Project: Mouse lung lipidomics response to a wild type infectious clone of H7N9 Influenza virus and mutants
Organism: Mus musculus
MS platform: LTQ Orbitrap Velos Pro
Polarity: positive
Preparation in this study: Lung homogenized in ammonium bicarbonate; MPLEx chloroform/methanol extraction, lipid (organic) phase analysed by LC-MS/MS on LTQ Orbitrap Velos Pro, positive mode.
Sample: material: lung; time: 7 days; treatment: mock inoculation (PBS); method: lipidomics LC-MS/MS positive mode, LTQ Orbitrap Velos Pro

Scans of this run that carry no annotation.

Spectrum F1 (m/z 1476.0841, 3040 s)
717.728 (25)
718.751 (46)
744.585 (11)
758.657 (100)
759.720 (77)
760.778 (10)
770.822 (9)
772.661 (11)
824.591 (7)
941.985 (60)
942.762 (99)
1123.877 (10)
1444.308 (6)
1458.226 (9)

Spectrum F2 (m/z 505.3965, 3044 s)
153.171 (10)
221.128 (12)
281.048 (35)
282.174 (20)
283.075 (38)
343.052 (14)
401.286 (15)
417.228 (19)
445.475 (28)
446.385 (10)
460.332 (67)
487.468 (100)
488.467 (46)
489.226 (11)

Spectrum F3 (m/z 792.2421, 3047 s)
184.036 (34)
185.068 (5)
431.229 (5)
503.046 (4)
504.182 (3)
505.132 (11)
551.512 (3)
606.665 (8)
607.622 (6)
649.655 (5)
650.623 (35)
651.636 (100)
743.187 (12)
757.232 (5)

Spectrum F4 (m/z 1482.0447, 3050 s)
113.970 (6)
124.999 (9)
184.072 (100)
185.076 (19)
186.076 (10)
419.119 (6)
1075.513 (6)
1157.961 (7)
1184.720 (11)
1236.029 (8)
1260.385 (6)
1298.101 (12)
1407.610 (6)
1460.420 (6)

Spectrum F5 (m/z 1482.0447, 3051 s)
625.648 (15)
721.720 (46)
722.603 (41)
724.657 (21)
732.660 (19)
736.720 (15)
748.594 (12)
749.783 (12)
759.624 (33)
760.755 (57)
761.798 (100)
762.698 (17)
775.679 (13)
776.729 (12)

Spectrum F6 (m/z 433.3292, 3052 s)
85.104 (37)
99.131 (13)
127.101 (59)
141.084 (68)
148.977 (18)
275.112 (100)
289.108 (94)
293.148 (33)
307.185 (24)
320.933 (49)
321.929 (5)
322.941 (33)
415.467 (17)
416.394 (5)

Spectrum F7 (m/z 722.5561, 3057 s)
124.999 (3)
146.981 (8)
184.072 (100)
185.076 (25)
186.077 (11)
576.505 (2)
598.486 (3)

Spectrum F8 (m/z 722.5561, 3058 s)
184.059 (100)
185.049 (31)
186.053 (12)
359.294 (3)
362.292 (11)
364.300 (5)
597.586 (2)
598.578 (29)
704.588 (3)

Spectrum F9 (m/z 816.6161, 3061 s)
184.002 (11)
629.618 (3)
630.670 (5)
631.633 (62)
674.678 (4)
675.605 (99)
676.318 (3)
756.614 (6)
757.651 (3)
758.648 (100)
772.549 (4)
773.568 (2)
798.678 (10)

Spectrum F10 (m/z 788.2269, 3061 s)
95.085 (3)
120.966 (18)
124.999 (3)
164.008 (27)
184.072 (100)
185.076 (10)
186.077 (10)
339.288 (7)
463.220 (3)
603.531 (10)
625.516 (13)
647.497 (56)
745.474 (4)

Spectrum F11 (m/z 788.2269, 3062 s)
183.984 (31)
184.984 (10)
185.975 (6)
355.051 (9)
371.061 (10)
445.159 (6)
603.566 (43)
646.562 (3)
647.554 (100)
648.235 (4)
665.635 (6)
744.612 (4)
745.520 (99)
770.588 (6)

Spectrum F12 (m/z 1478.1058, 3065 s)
720.665 (91)
734.647 (11)
758.660 (100)
759.719 (2)
772.687 (16)
903.812 (5)
941.697 (8)
1419.179 (5)

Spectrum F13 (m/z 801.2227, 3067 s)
184.038 (100)
387.384 (8)
414.327 (18)
415.394 (10)
618.597 (10)
629.671 (8)
659.679 (42)
660.600 (23)
741.587 (32)
742.632 (40)
743.627 (9)
758.625 (8)
782.728 (80)
783.805 (49)

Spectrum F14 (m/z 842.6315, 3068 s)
184.077 (3)
305.962 (4)
655.602 (10)
656.721 (19)
657.617 (100)
658.242 (4)
659.414 (4)
701.582 (22)
782.151 (2)
782.889 (5)
783.579 (21)
784.638 (29)
823.893 (2)
824.717 (5)

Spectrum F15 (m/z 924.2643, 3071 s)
267.065 (11)
281.019 (10)
341.077 (8)
355.067 (17)
371.198 (21)
429.069 (70)
445.136 (24)
863.693 (8)
865.468 (15)
887.788 (16)
888.591 (23)
889.390 (100)
894.776 (7)
906.297 (20)

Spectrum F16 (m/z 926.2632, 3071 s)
266.916 (8)
268.048 (6)
283.114 (6)
284.996 (7)
355.280 (11)
356.827 (11)
429.126 (16)
430.163 (17)
431.163 (12)
503.286 (5)
504.285 (6)
780.700 (14)
890.284 (23)
891.250 (100)

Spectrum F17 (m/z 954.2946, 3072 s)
281.125 (14)
341.249 (19)
355.259 (71)
356.197 (31)
357.139 (30)
371.188 (31)
372.171 (21)
373.228 (14)
429.144 (100)
430.183 (38)
431.215 (75)
445.214 (24)
891.263 (58)
892.284 (13)

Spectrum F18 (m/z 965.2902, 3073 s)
441.115 (15)
640.597 (12)
680.806 (18)
709.296 (15)
782.901 (21)
787.537 (16)
820.873 (15)
876.819 (20)
883.699 (29)
905.381 (18)
906.804 (28)
929.984 (21)
937.048 (13)
947.758 (100)

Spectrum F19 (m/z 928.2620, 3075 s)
341.883 (10)
355.008 (9)
430.182 (11)
431.163 (23)
432.029 (14)
502.501 (5)
506.163 (5)
516.664 (5)
562.362 (6)
586.634 (5)
766.810 (7)
892.011 (5)
893.254 (100)
910.822 (7)

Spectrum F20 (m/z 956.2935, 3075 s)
341.086 (37)
355.163 (31)
357.125 (90)
358.099 (29)
372.996 (36)
374.125 (31)
430.228 (49)
431.174 (100)
433.249 (52)
504.388 (36)
521.207 (28)
612.735 (35)
893.322 (76)
939.833 (38)

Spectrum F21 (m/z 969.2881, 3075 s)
393.483 (23)
466.536 (41)
543.527 (29)
628.765 (61)
684.721 (33)
718.725 (39)
765.608 (48)
784.852 (58)
806.885 (44)
881.738 (75)
909.876 (81)
911.758 (100)
923.079 (42)
934.714 (35)

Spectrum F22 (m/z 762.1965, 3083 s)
183.995 (100)
184.998 (32)
185.993 (26)
355.139 (27)
356.064 (15)
357.032 (27)
371.066 (32)
372.084 (15)
373.084 (35)
431.041 (11)
447.110 (11)
577.577 (7)
621.531 (14)
719.540 (20)

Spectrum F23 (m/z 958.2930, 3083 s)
344.311 (38)
357.048 (42)
359.051 (48)
371.077 (27)
373.073 (37)
374.102 (27)
430.511 (47)
431.289 (51)
432.527 (38)
433.167 (28)
434.219 (35)
893.283 (21)
895.088 (100)
895.870 (21)

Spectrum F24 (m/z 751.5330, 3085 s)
266.249 (3)
267.265 (3)
364.290 (56)
365.298 (100)
366.273 (88)
367.281 (34)
385.309 (14)
386.298 (37)
387.274 (42)
388.301 (25)
389.208 (3)
610.597 (4)
732.630 (5)
733.625 (47)

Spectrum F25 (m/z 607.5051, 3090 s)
135.059 (3)
149.052 (3)
159.137 (3)
265.268 (4)
267.134 (3)
277.240 (6)
279.189 (100)
291.190 (3)
309.170 (6)
495.325 (3)
551.328 (29)
571.634 (3)
589.464 (18)
590.564 (3)

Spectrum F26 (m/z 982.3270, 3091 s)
370.951 (22)
374.262 (32)
429.211 (44)
530.591 (25)
631.559 (22)
772.737 (24)
779.034 (45)
822.908 (27)
871.900 (37)
889.564 (23)
896.654 (46)
922.862 (42)
964.067 (100)
965.146 (46)

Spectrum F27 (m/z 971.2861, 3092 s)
384.945 (62)
519.195 (27)
586.362 (84)
587.556 (53)
769.881 (71)
799.792 (45)
807.889 (38)
837.928 (43)
869.694 (69)
882.978 (25)
884.621 (37)
897.800 (54)
952.494 (27)
953.840 (100)

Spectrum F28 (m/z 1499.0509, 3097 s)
690.564 (51)
708.628 (39)
732.608 (29)
733.627 (45)
749.353 (31)
766.927 (26)
767.832 (58)
790.638 (71)
791.947 (58)
792.761 (100)
794.608 (40)
800.676 (26)
976.540 (25)
1470.890 (32)

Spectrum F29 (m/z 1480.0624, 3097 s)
720.682 (41)
721.624 (95)
722.670 (94)
723.585 (23)
732.973 (22)
735.135 (20)
736.612 (29)
748.666 (20)
758.610 (41)
759.701 (100)
760.652 (69)
761.745 (42)
774.677 (23)
1422.327 (26)

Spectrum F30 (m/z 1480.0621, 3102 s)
720.759 (53)
721.670 (86)
722.718 (70)
733.628 (9)
734.612 (19)
735.840 (16)
746.596 (17)
747.647 (9)
758.704 (71)
759.727 (100)
760.642 (87)
773.767 (15)
904.669 (14)
1421.126 (18)

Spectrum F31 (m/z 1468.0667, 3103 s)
92.907 (4)
176.012 (4)
184.072 (100)
185.075 (12)
186.078 (6)
391.839 (4)
451.221 (5)
483.220 (5)
557.847 (5)
710.990 (5)
1128.737 (5)
1133.989 (4)
1298.096 (18)
1423.375 (6)

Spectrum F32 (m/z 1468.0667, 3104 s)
720.822 (55)
721.817 (20)
722.719 (47)
732.955 (33)
733.691 (43)
734.701 (35)
735.787 (100)
736.762 (14)
746.770 (21)
747.772 (76)
748.630 (84)
760.600 (39)
761.760 (13)
1409.245 (24)

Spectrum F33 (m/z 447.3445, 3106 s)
99.091 (13)
141.062 (68)
148.983 (6)
166.994 (2)
287.880 (3)
289.111 (100)
307.180 (33)

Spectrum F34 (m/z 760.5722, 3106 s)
184.014 (100)
184.992 (28)
185.978 (9)
266.976 (3)
355.079 (15)
371.155 (19)
429.140 (5)

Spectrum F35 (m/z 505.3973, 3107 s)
196.110 (30)
255.232 (32)
281.071 (36)
283.119 (86)
289.137 (27)
343.077 (32)
405.371 (25)
417.047 (26)
418.255 (26)
458.462 (28)
460.517 (68)
469.475 (30)
486.950 (64)
488.474 (100)

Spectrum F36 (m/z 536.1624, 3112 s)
147.065 (5)
149.044 (68)
167.055 (16)
221.084 (14)
223.063 (9)
225.042 (9)
239.094 (7)
281.050 (78)
299.061 (100)
326.965 (10)
341.017 (10)
344.975 (37)
359.028 (15)
415.036 (20)

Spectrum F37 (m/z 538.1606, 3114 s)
149.044 (93)
151.041 (28)
167.055 (22)
221.083 (13)
281.050 (66)
282.050 (30)
283.047 (77)
299.061 (89)
300.061 (40)
301.058 (100)
343.015 (14)
346.973 (32)
361.024 (22)
417.033 (83)

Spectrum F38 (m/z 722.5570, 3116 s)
184.072 (100)
185.076 (25)
186.077 (12)
722.558 (3)

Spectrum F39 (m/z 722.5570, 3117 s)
183.985 (100)
184.985 (30)
185.983 (14)
362.228 (5)
364.219 (8)
598.608 (9)
704.534 (3)
705.565 (2)

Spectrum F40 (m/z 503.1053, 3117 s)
147.065 (7)
149.044 (100)
167.055 (20)
221.083 (17)
239.094 (7)
264.267 (7)
281.050 (51)
283.029 (4)
299.061 (65)
326.965 (11)
341.016 (9)
344.975 (48)
359.027 (11)
415.036 (5)

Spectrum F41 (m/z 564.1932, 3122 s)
251.178 (16)
346.140 (88)
402.157 (10)
423.167 (14)
445.045 (26)
475.734 (17)
503.500 (14)
504.348 (15)
506.500 (12)
518.014 (12)
519.163 (38)
545.458 (32)
546.574 (100)
547.450 (46)

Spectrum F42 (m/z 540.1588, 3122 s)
149.044 (83)
151.041 (58)
281.050 (24)
283.047 (78)
284.047 (24)
285.044 (35)
299.060 (28)
300.061 (28)
301.058 (100)
302.058 (39)
303.055 (45)
346.973 (30)
348.970 (30)
419.031 (29)

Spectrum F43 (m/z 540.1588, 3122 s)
281.063 (3)
282.039 (3)
283.040 (12)
284.003 (5)
285.023 (5)
506.194 (3)
507.116 (39)
522.327 (7)
523.141 (100)
523.751 (4)

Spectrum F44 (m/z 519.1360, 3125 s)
100.111 (4)
149.044 (59)
167.054 (11)
221.083 (13)
223.062 (5)
225.041 (4)
239.091 (4)
281.050 (76)
299.060 (100)
326.962 (8)
341.016 (10)
344.975 (31)
359.026 (14)
415.034 (30)

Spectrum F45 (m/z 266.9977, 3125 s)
95.086 (100)
109.101 (71)
141.118 (69)
166.009 (64)
169.086 (90)
187.820 (60)
249.992 (78)

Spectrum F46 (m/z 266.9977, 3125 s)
123.121 (12)
155.060 (7)
169.088 (24)
183.001 (10)
193.067 (8)
197.172 (9)
203.219 (10)
211.154 (21)
225.129 (9)
231.176 (22)
239.187 (12)
248.183 (7)
249.136 (100)
250.029 (7)

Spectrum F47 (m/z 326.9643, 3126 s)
98.984 (5)
296.916 (1)
311.939 (2)
312.940 (1)
326.964 (100)

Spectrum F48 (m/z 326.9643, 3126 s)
151.107 (3)
175.078 (12)
250.959 (100)
251.751 (4)
267.178 (6)
269.237 (3)
281.313 (3)
308.178 (10)
309.168 (13)
310.272 (3)

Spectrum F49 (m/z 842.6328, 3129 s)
95.085 (5)
109.100 (4)
184.072 (100)
207.051 (5)
305.978 (9)
324.803 (3)
324.815 (3)
483.758 (3)
569.330 (3)
657.571 (25)
659.495 (10)
707.147 (4)
823.308 (4)

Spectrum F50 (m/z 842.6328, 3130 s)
183.977 (3)
655.672 (11)
656.632 (13)
657.631 (96)
658.633 (3)
659.687 (2)
701.648 (17)
782.674 (7)
783.602 (20)
784.664 (100)
785.525 (3)
824.023 (3)
824.773 (7)

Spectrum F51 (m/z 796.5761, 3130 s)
184.001 (80)
412.271 (6)
487.308 (2)
505.331 (4)
655.614 (24)
673.626 (11)
737.586 (5)
753.578 (100)
754.534 (3)

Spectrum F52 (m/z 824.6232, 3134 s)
184.014 (62)
185.047 (8)
262.109 (7)
478.532 (4)
585.726 (4)
639.628 (21)
683.831 (11)
742.694 (14)
761.822 (4)
764.727 (19)
765.700 (41)
766.682 (100)
806.630 (34)
807.628 (4)

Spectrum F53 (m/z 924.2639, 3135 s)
429.222 (28)
508.582 (24)
552.532 (35)
584.739 (24)
641.524 (43)
739.439 (24)
780.847 (24)
793.208 (23)
863.468 (51)
864.486 (33)
865.642 (40)
879.911 (30)
889.202 (100)
906.809 (60)

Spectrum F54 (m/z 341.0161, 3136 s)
123.132 (15)
151.096 (18)
153.173 (13)
197.149 (15)
209.113 (12)
281.259 (64)
285.215 (42)
299.080 (34)
305.276 (25)
322.262 (39)
323.218 (72)
324.978 (100)
326.204 (61)
326.877 (18)

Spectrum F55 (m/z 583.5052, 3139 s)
201.116 (6)
203.102 (11)
261.269 (5)
267.187 (6)
269.257 (13)
271.260 (5)
277.208 (5)
279.208 (100)
285.150 (16)
425.427 (5)
491.491 (14)
509.524 (10)
547.503 (5)
565.593 (34)

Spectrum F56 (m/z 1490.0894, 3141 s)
706.706 (23)
720.673 (7)
731.985 (13)
732.667 (96)
746.721 (10)
758.627 (100)
759.600 (9)
768.691 (5)
772.723 (15)
784.676 (50)
798.765 (5)
941.727 (16)
942.722 (12)
1431.103 (14)

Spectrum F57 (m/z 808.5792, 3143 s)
184.021 (100)
184.967 (2)
623.596 (2)
624.558 (5)
747.591 (3)
748.587 (33)
749.578 (13)

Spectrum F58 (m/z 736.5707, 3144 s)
124.999 (4)
184.073 (100)
185.076 (25)
186.077 (11)

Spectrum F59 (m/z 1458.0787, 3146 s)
478.327 (13)
690.666 (13)
692.608 (55)
706.705 (40)
724.034 (9)
738.844 (16)
750.671 (10)
766.705 (100)
780.866 (13)
822.769 (9)
890.829 (19)
925.928 (17)
1162.159 (11)
1399.104 (22)

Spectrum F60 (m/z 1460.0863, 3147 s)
692.795 (51)
693.752 (60)
694.606 (39)
716.791 (16)
718.729 (72)
742.698 (47)
744.773 (30)
757.042 (16)
767.662 (51)
768.700 (100)
782.880 (23)
859.651 (21)
1268.286 (26)
1401.036 (23)

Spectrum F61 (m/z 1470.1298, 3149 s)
734.642 (60)
735.637 (100)
736.637 (59)
748.636 (6)
749.644 (14)
750.641 (9)
917.652 (3)
918.831 (4)
919.734 (4)
1411.206 (6)

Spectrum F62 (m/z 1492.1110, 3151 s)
574.605 (2)
698.582 (2)
734.591 (91)
735.343 (2)
746.615 (2)
748.724 (11)
756.620 (8)
757.655 (14)
758.614 (100)
759.619 (3)
772.655 (14)
917.811 (5)
941.700 (5)
1433.256 (5)

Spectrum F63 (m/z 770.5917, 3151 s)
184.023 (100)
185.003 (22)
186.013 (10)
629.570 (4)
647.711 (2)
710.552 (4)
711.564 (6)
727.553 (18)

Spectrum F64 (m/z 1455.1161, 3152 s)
718.673 (8)
719.657 (16)
720.590 (95)
721.677 (73)
734.614 (100)
735.617 (91)
736.714 (15)
748.682 (10)
749.623 (12)
903.759 (7)
917.694 (4)
918.742 (8)
919.816 (5)
1396.224 (10)

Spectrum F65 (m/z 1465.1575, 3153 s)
713.658 (3)
731.629 (55)
734.626 (71)
735.374 (3)
745.644 (3)
748.643 (8)
837.812 (2)
917.657 (100)
918.670 (2)

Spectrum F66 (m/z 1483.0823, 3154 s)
716.793 (14)
718.739 (46)
734.758 (47)
735.767 (36)
736.648 (30)
737.669 (20)
747.752 (21)
748.665 (41)
749.682 (46)
750.636 (100)
766.696 (20)
768.663 (49)
917.658 (10)
1425.271 (15)

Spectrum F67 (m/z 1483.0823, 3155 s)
717.641 (10)
734.677 (40)
735.650 (65)
736.626 (47)
737.604 (17)
746.673 (20)
747.640 (38)
748.620 (100)
749.642 (69)
750.496 (6)
762.717 (11)
763.724 (5)
767.606 (10)
1424.229 (12)

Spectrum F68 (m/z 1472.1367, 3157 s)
124.999 (4)
184.072 (100)
185.076 (21)
186.077 (10)

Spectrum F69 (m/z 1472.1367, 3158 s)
734.661 (25)
735.648 (83)
736.632 (100)
737.622 (79)
738.646 (33)
748.652 (3)
749.659 (9)
750.661 (16)
751.682 (13)
752.656 (4)
918.804 (3)
919.747 (5)
920.727 (8)
1413.292 (11)

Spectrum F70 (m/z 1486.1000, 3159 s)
96.946 (6)
100.976 (7)
166.855 (7)
184.072 (100)
272.312 (6)
381.057 (7)
507.989 (6)
527.616 (8)
730.096 (7)
817.875 (6)
888.326 (7)
1244.073 (10)
1297.183 (25)
1459.923 (7)

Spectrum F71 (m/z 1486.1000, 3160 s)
718.787 (35)
732.821 (22)
734.562 (20)
735.761 (60)
736.790 (22)
750.761 (24)
751.678 (63)
752.651 (33)
765.746 (21)
766.699 (24)
768.725 (40)
770.001 (25)
1119.632 (100)
1427.243 (24)

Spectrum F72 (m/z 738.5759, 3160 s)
124.999 (4)
184.072 (100)
185.076 (45)
186.077 (48)
187.080 (11)
188.081 (2)

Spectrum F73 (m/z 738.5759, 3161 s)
184.012 (100)
184.990 (56)
185.997 (58)
187.000 (14)
188.014 (2)
679.496 (13)

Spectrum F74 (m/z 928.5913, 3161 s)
478.338 (46)
580.777 (27)
604.807 (24)
734.710 (25)
745.855 (33)
756.746 (27)
787.546 (49)
811.542 (22)
817.728 (22)
868.876 (100)
892.879 (38)
897.739 (21)
910.765 (75)
911.626 (28)

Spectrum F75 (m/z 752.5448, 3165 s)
184.088 (14)
362.382 (19)
363.380 (19)
364.276 (74)
365.273 (100)
366.253 (52)
387.281 (25)
388.298 (45)
389.297 (36)
390.330 (58)
391.326 (85)
392.308 (52)
611.550 (32)
734.644 (96)

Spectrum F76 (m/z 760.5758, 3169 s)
184.002 (100)
184.965 (10)
186.001 (3)
576.559 (3)
577.499 (2)
699.570 (4)
700.564 (24)
701.561 (28)

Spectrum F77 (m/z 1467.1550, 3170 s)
731.671 (38)
732.698 (60)
733.652 (85)
734.634 (97)
735.780 (100)
736.646 (30)
747.875 (17)
749.893 (33)
818.670 (11)
914.789 (11)
918.795 (69)
919.832 (28)
920.656 (9)
1407.963 (20)

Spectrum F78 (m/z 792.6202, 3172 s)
183.999 (76)
526.448 (4)
552.392 (3)
607.634 (11)
651.594 (97)
652.486 (2)
732.696 (2)
733.664 (4)
734.599 (100)
735.363 (3)

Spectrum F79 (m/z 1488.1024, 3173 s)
694.757 (7)
697.569 (9)
737.785 (5)
746.764 (5)
748.691 (10)
749.812 (4)
753.925 (14)
754.661 (19)
756.773 (12)
757.851 (6)
770.904 (4)
1120.846 (100)
1121.609 (46)
1458.325 (4)

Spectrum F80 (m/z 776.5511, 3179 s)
184.020 (3)
385.355 (3)
386.370 (3)
387.348 (43)
388.309 (60)
389.354 (24)
390.289 (100)
391.269 (14)
392.277 (6)
635.617 (43)
758.654 (24)

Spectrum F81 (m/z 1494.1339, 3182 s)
734.635 (94)
735.658 (16)
736.622 (8)
748.630 (14)
749.634 (3)
757.647 (3)
758.672 (14)
759.728 (18)
760.639 (100)
761.490 (4)
774.653 (13)
917.739 (5)
943.678 (8)
1435.168 (7)

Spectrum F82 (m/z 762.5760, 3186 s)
184.024 (100)
185.000 (24)
186.000 (9)
378.280 (18)
385.334 (10)
478.353 (10)
479.346 (3)
634.589 (2)
719.566 (5)
744.638 (7)

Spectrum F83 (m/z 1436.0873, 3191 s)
702.599 (100)
703.706 (25)
732.702 (20)
734.828 (32)
736.644 (21)
744.641 (25)
748.805 (19)
851.716 (10)
884.795 (11)
885.696 (32)
888.708 (14)
1253.104 (19)
1355.161 (11)
1377.068 (38)

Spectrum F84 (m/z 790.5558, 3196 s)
184.008 (10)
605.578 (100)
606.330 (4)
649.583 (21)
730.545 (2)
731.567 (16)
747.561 (9)
772.514 (2)

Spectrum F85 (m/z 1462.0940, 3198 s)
669.564 (14)
704.711 (11)
727.857 (10)
728.597 (100)
731.777 (10)
734.568 (7)
746.643 (22)
748.520 (10)
756.539 (46)
758.815 (16)
885.605 (9)
914.686 (13)
926.699 (7)
1346.242 (7)

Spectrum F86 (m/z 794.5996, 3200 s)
184.030 (35)
651.685 (8)
652.647 (27)
653.605 (100)

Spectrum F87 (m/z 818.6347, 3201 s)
183.959 (49)
478.358 (6)
479.421 (3)
552.414 (3)
562.414 (4)
633.635 (35)
635.548 (3)
676.744 (3)
677.589 (100)
758.522 (28)
759.569 (29)
760.655 (85)
800.685 (8)
801.771 (2)

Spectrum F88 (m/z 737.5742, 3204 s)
124.999 (3)
184.072 (100)
185.076 (35)
186.077 (26)
187.080 (4)

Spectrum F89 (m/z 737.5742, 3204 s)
183.997 (100)
185.003 (45)
186.019 (33)
187.100 (4)

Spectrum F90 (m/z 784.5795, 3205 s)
184.039 (50)
185.048 (2)
599.638 (3)
600.600 (15)
601.591 (7)
723.592 (9)
724.613 (100)
725.590 (46)

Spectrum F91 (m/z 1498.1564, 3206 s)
124.999 (5)
184.072 (100)
185.076 (20)
186.077 (12)
1297.462 (3)
